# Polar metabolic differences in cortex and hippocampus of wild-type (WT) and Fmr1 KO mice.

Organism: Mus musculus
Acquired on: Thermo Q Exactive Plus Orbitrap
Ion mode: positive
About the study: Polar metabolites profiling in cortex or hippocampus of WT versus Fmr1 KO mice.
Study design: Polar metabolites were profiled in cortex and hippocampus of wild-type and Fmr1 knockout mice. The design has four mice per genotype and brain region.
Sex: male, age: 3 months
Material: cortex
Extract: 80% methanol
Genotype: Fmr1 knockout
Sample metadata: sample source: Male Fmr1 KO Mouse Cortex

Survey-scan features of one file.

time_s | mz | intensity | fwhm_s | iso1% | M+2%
731 | 672.697 | 7.7e4 | 10 | - | -
731 | 286.958 | 6.7e4 | 12 | - | -
733 | 716.031 | 1.6e5 | 7 | - | -
733 | 840.298 | 1.0e5 | 7 | - | -
734 | 821.885 | 1.4e5 | 10 | - | -
736 | 933.052 | 1.6e5 | 12 | - | -
736 | 144.138 | 8.1e4 | 25 | - | -
736 | 182.165 | 8.0e4 | 29 | - | -
736 | 164.930 | 7.4e4 | 20 | - | -
736 | 821.962 | 7.1e4 | 6 | - | -
737 | 330.073 | 2.2e5 | 106 | - | -
737 | 137.060 | 2.0e5 | 79 | - | -
737 | 792.605 | 1.7e5 | 9 | - | -
737 | 840.549 | 1.6e5 | 10 | - | -
737 | 142.948 | 1.5e5 | 31 | - | -
737 | 885.050 | 1.4e5 | 45 | - | -
737 | 172.116 | 8.7e4 | 20 | - | -
738 | 325.160 | 2.2e5 | 19 | - | -
738 | 840.350 | 1.6e5 | 26 | - | -
740 | 715.965 | 1.8e5 | 12 | - | -
740 | 128.954 | 1.0e5 | 38 | - | -
741 | 933.109 | 1.5e5 | 12 | - | -
741 | 133.080 | 1.1e5 | 74 | - | -
741 | 269.211 | 8.6e4 | 23 | - | -
741 | 116.107 | 7.7e4 | 35 | - | -
743 | 693.625 | 1.4e5 | 12 | - | -
744 | 934.165 | 1.9e5 | 32 | - | -
744 | 792.642 | 1.6e5 | 10 | - | -
744 | 100.076 | 1.1e5 | 63 | - | -
746 | 840.650 | 2.5e5 | 9 | - | -
746 | 157.170 | 2.3e5 | 81 | - | -
746 | 987.643 | 1.1e5 | 16 | - | -
746 | 739.833 | 1.1e5 | 12 | - | -
746 | 183.186 | 9.6e4 | 19 | - | -
746 | 887.717 | 8.4e4 | 13 | - | -
746 | 171.138 | 6.9e4 | 12 | - | -
747 | 986.112 | 1.2e5 | 10 | - | -
747 | 118.065 | 8.7e4 | 32 | - | -
749 | 933.497 | 3.6e5 | 29 | - | -
749 | 987.526 | 1.3e5 | 12 | - | -
750 | 884.524 | 3.7e5 | 19 | - | -
750 | 987.582 | 2.0e5 | 13 | - | -
750 | 840.498 | 1.7e5 | 19 | - | -
750 | 705.306 | 1.1e5 | 28 | - | -
750 | 89.060 | 8.0e4 | 20 | - | -
752 | 987.819 | 1.5e5 | 10 | - | -
752 | 279.093 | 1.4e5 | 23 | - | -
753 | 232.165 | 4.7e5 | 20 | - | -
753 | 765.413 | 2.0e5 | 9 | - | -
753 | 147.119 | 1.4e5 | 17 | - | -
753 | 112.076 | 1.4e5 | 26 | - | -
753 | 739.899 | 1.2e5 | 22 | - | -
753 | 128.071 | 9.9e4 | 63 | - | -
753 | 117.103 | 9.2e4 | 13 | - | -
754 | 218.186 | 5.7e5 | 35 | - | -
754 | 191.077 | 4.0e5 | 28 | - | -
754 | 884.839 | 3.4e5 | 13 | - | -
754 | 884.470 | 2.6e5 | 32 | - | -
756 | 358.200 | 5.3e5 | 22 | 17 | -
756 | 269.211 | 9.1e4 | 19 | - | -
757 | 884.734 | 3.6e5 | 19 | - | -
757 | 884.419 | 2.8e5 | 10 | - | -
757 | 884.947 | 2.0e5 | 49 | - | -
757 | 932.830 | 1.7e5 | 26 | - | -
757 | 884.997 | 1.6e5 | 15 | - | -
757 | 360.032 | 1.5e5 | 16 | - | -
757 | 366.041 | 1.4e5 | 16 | - | -
757 | 101.108 | 1.0e5 | 20 | - | -
757 | 190.107 | 9.2e4 | 65 | - | -
757 | 284.961 | 7.2e4 | 20 | - | -
759 | 304.066 | 3.0e5 | 16 | - | -
759 | 367.134 | 2.6e5 | 17 | - | -
759 | 988.291 | 2.0e5 | 31 | - | -
759 | 934.221 | 2.0e5 | 25 | - | -
759 | 147.107 | 1.8e5 | 22 | - | -
759 | 417.377 | 1.1e5 | 49 | - | -
760 | 932.774 | 1.6e5 | 12 | - | -
760 | 932.720 | 1.4e5 | 13 | - | -
760 | 210.109 | 1.1e5 | 26 | - | -
760 | 101.060 | 9.3e4 | 55 | - | -
762 | 988.348 | 3.2e5 | 19 | - | -
762 | 148.110 | 1.7e5 | 25 | - | -
762 | 840.399 | 1.6e5 | 22 | - | -
762 | 276.071 | 1.4e5 | 16 | - | -
762 | 883.682 | 1.1e5 | 13 | - | -
762 | 130.091 | 8.6e4 | 16 | - | -
763 | 932.995 | 1.4e5 | 12 | - | -
763 | 883.736 | 1.2e5 | 12 | - | -
763 | 174.124 | 1.0e5 | 13 | - | -
763 | 182.165 | 8.2e4 | 13 | - | -
765 | 250.051 | 2.3e5 | 48 | - | -
765 | 840.549 | 1.9e5 | 22 | - | -
765 | 94.066 | 1.3e5 | 19 | - | -
765 | 987.760 | 1.2e5 | 12 | - | -
765 | 124.087 | 8.4e4 | 36 | - | -
765 | 144.138 | 8.1e4 | 7 | - | -
766 | 120.102 | 8.7e4 | 7 | - | -
766 | 96.045 | 7.7e4 | 10 | - | -
768 | 255.097 | 2.3e5 | 36 | - | -
768 | 271.143 | 1.2e5 | 25 | - | -
